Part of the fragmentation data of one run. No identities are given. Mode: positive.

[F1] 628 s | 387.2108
(385.2534 100)
(341.1941 51)
(258.1252 21)
(80.9470 18)
(304.9734 17)
(172.9811 17)
(342.1633 16)
(236.0608 15)
(385.1772 14)
(177.1109 14)
(127.0358 13)
(316.9871 12)
(341.3541 11)
(379.9844 11)
(385.3544 11)
(242.8442 10)
(326.2487 10)

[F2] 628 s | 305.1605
(303.1361 100)
(90.9768 51)
(212.2390 36)
(193.8240 31)
(226.0774 30)
(238.9067 30)
(262.8924 28)
(140.0690 26)
(159.1170 24)

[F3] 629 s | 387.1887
(385.2591 100)
(205.0503 14)
(318.9885 14)
(217.0451 13)
(341.1864 13)
(252.9740 10)
(317.1747 10)
(328.2737 10)
(318.1191 9)
(196.1396 9)
(80.9449 8)
(383.6690 8)
(264.9890 7)

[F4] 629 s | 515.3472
(515.3536 100)
(513.5132 8)
(115.0751 7)
(344.9807 7)
(281.1063 7)
(369.0480 7)
(90.9781 6)
(286.0095 6)
(85.1011 6)
(344.2233 6)
(513.4257 6)
(268.1620 6)
(234.8940 5)
(240.9865 5)
(443.3134 5)
(490.9899 5)
(297.1915 5)
(361.9336 5)

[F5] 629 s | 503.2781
(503.2843 100)
(501.3303 11)
(501.2623 8)
(501.3690 7)
(457.2854 7)
(500.3728 7)
(107.9696 6)
(335.0566 6)
(445.9763 6)
(500.9448 5)
(501.1862 5)
(321.9374 5)
(421.8755 5)
(457.2539 5)
(460.9688 5)
(370.0151 4)
(461.0091 4)
(461.3072 4)

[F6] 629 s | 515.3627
(515.3574 100)
(298.1653 12)
(445.9321 11)
(424.4346 10)
(240.9525 9)
(462.8997 9)
(513.5156 7)
(398.8161 6)
(511.6640 6)
(477.0049 6)
(498.3737 6)
(512.7803 6)
(513.3920 6)
(220.0899 5)
(512.5235 5)
(470.3086 5)
(280.8659 5)
(457.3367 5)

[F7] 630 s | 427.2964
(423.9064 100)
(380.7649 90)
(249.1885 86)
(222.9676 79)
(386.9845 76)
(409.2074 76)
(425.3639 59)

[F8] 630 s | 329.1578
(329.1569 100)
(90.9754 22)
(158.9713 15)
(242.0734 9)
(266.0910 8)
(128.9592 7)
(296.1257 7)
(267.9466 6)
(310.3204 6)
(190.8833 5)
(97.0617 5)
(307.1599 5)
(264.0070 5)
(253.9045 4)
(327.0051 4)
(242.8499 4)
(327.2175 4)

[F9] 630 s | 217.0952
(80.9502 100)
(93.0434 44)
(148.9120 36)
(199.0579 30)

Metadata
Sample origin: Homo sapiens
MS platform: maXis impact HD
This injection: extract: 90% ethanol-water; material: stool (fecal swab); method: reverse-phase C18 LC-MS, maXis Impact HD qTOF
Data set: American Gut Phase 1 - Metabolomics
MassIVE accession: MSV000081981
